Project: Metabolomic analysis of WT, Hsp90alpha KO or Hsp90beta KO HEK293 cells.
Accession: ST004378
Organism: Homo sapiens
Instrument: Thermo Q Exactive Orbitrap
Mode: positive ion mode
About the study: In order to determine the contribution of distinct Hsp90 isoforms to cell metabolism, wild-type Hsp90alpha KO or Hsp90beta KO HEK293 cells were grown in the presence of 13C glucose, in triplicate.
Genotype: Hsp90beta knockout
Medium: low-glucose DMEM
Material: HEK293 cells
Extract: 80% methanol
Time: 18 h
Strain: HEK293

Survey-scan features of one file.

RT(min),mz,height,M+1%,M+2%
11.78,401.116,3.5e4,-,-
11.78,199.169,3.5e4,-,-
11.78,75.100,3.4e4,-,-
11.78,137.065,3.2e4,-,-
11.78,70.065,2.8e4,-,-
11.80,186.034,6.1e4,-,-
11.80,546.153,3.8e4,-,-
11.80,297.119,3.4e4,-,-
11.80,105.074,2.8e4,-,-
11.80,169.058,2.6e4,-,-
11.82,277.139,2.2e5,13,-
11.82,261.051,2.0e5,-,-
11.82,142.026,1.9e5,-,-
11.82,613.158,1.0e5,30,-
11.82,298.100,6.8e4,-,-
11.82,152.037,5.4e4,-,-
11.82,284.085,4.6e4,-,-
11.82,231.041,4.0e4,-,-
11.82,120.056,3.6e4,-,-
11.82,170.081,2.8e4,-,-
11.84,260.053,1.9e5,-,-
11.84,428.122,1.7e5,-,-
11.84,524.131,1.1e5,24,-
11.84,530.158,9.8e4,-,-
11.84,267.038,9.4e4,-,-
11.84,301.170,8.1e4,-,-
11.84,445.205,4.9e4,-,-
11.84,144.138,4.6e4,-,-
11.84,282.034,4.4e4,-,-
11.84,314.238,4.0e4,-,-
11.84,186.185,3.8e4,-,-
11.84,237.196,3.2e4,-,-
11.84,152.047,3.2e4,-,-
11.84,154.086,3.1e4,-,-
11.84,185.165,3.0e4,-,-
11.84,187.108,2.7e4,-,-
11.84,174.112,2.6e4,-,-
11.86,262.139,3.2e5,-,-
11.86,406.140,2.1e5,19,-
11.86,261.030,2.0e5,-,-
11.86,390.198,9.9e4,-,-
11.86,467.125,7.8e4,-,-
11.86,461.136,7.4e4,-,-
11.86,248.066,6.8e4,-,-
11.86,482.120,4.9e4,-,-
11.86,177.069,3.7e4,-,-
11.86,485.154,3.5e4,-,-
11.88,88.021,1.3e5,-,-
11.88,258.109,9.8e4,-,-
11.88,434.161,8.9e4,-,-
11.88,420.056,6.4e4,-,-
11.88,501.061,6.0e4,-,-
11.88,483.088,5.9e4,-,-
11.88,295.150,5.1e4,-,-
11.88,302.048,4.8e4,-,-
11.88,364.093,4.5e4,-,-
11.88,160.043,4.0e4,-,-
11.88,337.079,3.5e4,-,-
11.88,202.107,3.3e4,-,-
11.88,354.285,3.2e4,-,-
11.88,236.095,3.1e4,-,-
11.88,213.159,3.0e4,-,-
11.88,89.115,2.8e4,-,-
11.88,182.093,2.7e4,-,-
11.88,172.133,2.6e4,-,-
11.90,276.155,3.2e5,14,-
11.90,173.021,1.6e5,-,-
11.90,320.020,1.4e5,-,-
11.90,175.053,7.3e4,-,-
11.90,286.021,6.7e4,-,-
11.90,146.081,5.8e4,-,-
11.90,417.090,4.7e4,-,-
11.90,258.074,4.3e4,-,-
11.90,287.146,4.1e4,-,-
11.90,560.078,3.7e4,-,-
11.90,259.092,3.6e4,-,-
11.90,477.131,3.2e4,-,-
11.90,172.169,2.9e4,-,-
11.92,456.092,3.5e5,-,-
11.92,224.073,2.9e5,-,-
11.92,450.105,9.8e4,-,-
11.92,486.106,6.9e4,-,-
11.92,353.062,6.0e4,-,-
11.92,309.165,6.0e4,-,-
11.92,656.177,4.8e4,-,-
11.92,403.030,4.0e4,-,-
11.92,158.117,3.8e4,-,-
11.92,227.060,3.7e4,-,-
11.92,166.052,3.7e4,-,-
11.92,149.023,3.5e4,-,-
11.92,420.093,2.8e4,-,-
11.94,242.077,2.3e5,-,-
11.94,176.031,1.8e5,-,-
11.94,343.191,1.6e5,-,-
11.94,255.064,1.6e5,-,-
11.94,337.171,9.6e4,-,-
11.94,230.140,9.1e4,-,-
11.94,437.120,6.9e4,-,-
11.94,650.103,5.7e4,-,-
11.94,322.016,5.5e4,-,-
11.94,136.048,5.0e4,-,-
11.94,119.090,4.9e4,-,-
11.94,278.994,4.3e4,-,-
11.94,145.133,3.4e4,-,-
11.94,112.076,2.9e4,-,-
11.94,199.108,2.9e4,-,-
11.96,187.071,1.9e5,-,-
11.96,261.119,7.9e4,-,-
11.96,606.144,6.3e4,-,-
11.96,172.152,5.2e4,-,-
11.96,111.092,4.6e4,-,-
11.96,228.097,4.0e4,-,-
11.96,267.097,3.5e4,-,-
11.96,861.138,3.0e4,-,-
11.98,856.180,2.8e5,25,-
11.98,198.037,2.1e5,-,-
11.98,750.662,1.3e5,47,-
11.98,315.185,6.1e4,-,-
11.98,409.072,6.0e4,-,-
11.98,125.090,4.5e4,-,-
11.98,121.069,4.5e4,-,-
11.98,962.201,4.5e4,-,-
11.98,169.097,3.9e4,-,-
11.98,186.112,3.4e4,-,-
11.98,162.112,3.0e4,-,-
12.00,745.147,3.0e5,46,-
12.00,656.096,2.5e5,14,-
12.00,850.665,2.3e5,-,-
12.00,216.014,2.2e5,-,-
12.00,201.066,1.6e5,-,-
12.00,122.995,1.4e5,-,-
12.00,212.059,1.3e5,-,-
12.00,639.630,1.2e5,41,-
12.00,195.088,9.7e4,-,-
12.00,756.138,9.2e4,-,-
12.00,956.685,9.1e4,-,-
12.00,730.161,8.1e4,-,-
12.00,650.621,7.7e4,-,-
12.00,645.103,7.5e4,-,-
12.00,359.096,7.3e4,-,-
12.00,110.060,6.3e4,-,-
12.00,686.110,6.1e4,-,-
12.00,320.075,4.9e4,-,-
12.00,958.663,4.6e4,-,-
12.02,956.183,1.9e5,-,-
12.02,220.083,1.8e5,-,-
12.02,212.062,1.5e5,-,-
12.02,213.098,1.2e5,-,-
12.02,851.167,1.2e5,-,-
12.02,856.137,9.4e4,-,-
12.02,212.020,9.4e4,-,-
12.02,961.657,6.8e4,-,-
12.02,313.163,6.1e4,-,-
12.02,93.904,4.8e4,-,-
12.02,236.113,4.4e4,-,-
12.02,152.021,3.4e4,-,-
12.02,98.000,2.6e4,-,-
12.04,475.075,2.2e5,-,-
12.04,739.631,1.6e5,-,-
12.04,70.456,1.6e5,-,-
12.04,405.068,1.4e5,-,-
12.04,123.979,1.3e5,-,-
12.04,750.623,1.1e5,-,-
12.04,165.006,1.1e5,-,-
12.04,241.049,9.7e4,-,-
12.04,867.130,9.3e4,-,-
12.04,167.045,8.6e4,-,-
12.04,246.909,6.6e4,-,-
12.04,70.455,6.6e4,-,-
12.04,126.074,6.0e4,-,-
12.04,747.113,5.1e4,-,-
12.04,249.098,4.9e4,-,-
12.04,228.232,4.7e4,-,-
12.04,486.088,2.8e4,-,-
12.06,257.042,2.4e5,-,-
12.06,325.101,2.4e5,-,-
12.06,950.667,1.7e5,-,-
12.06,327.049,1.4e5,-,-
12.06,845.651,1.2e5,-,-
12.06,953.146,1.0e5,-,-
12.06,855.124,1.0e5,-,-
12.06,184.048,1.0e5,-,-
12.06,847.628,9.2e4,-,-
12.06,205.155,7.4e4,-,-
12.06,133.074,6.8e4,-,-
12.06,538.085,5.9e4,-,-
12.06,152.082,5.6e4,-,-
12.06,329.056,4.8e4,-,-
12.06,446.128,4.7e4,-,-
12.06,752.130,4.2e4,-,-
12.06,71.006,2.6e4,-,-
12.08,122.995,1.8e5,-,-
12.08,328.052,1.2e5,-,-
12.08,327.008,1.1e5,-,-
12.08,951.168,9.0e4,-,-
12.08,271.116,7.9e4,-,-
12.08,239.031,7.5e4,-,-
12.08,97.076,6.3e4,-,-
12.08,260.114,5.6e4,-,-
12.08,740.133,5.5e4,-,-
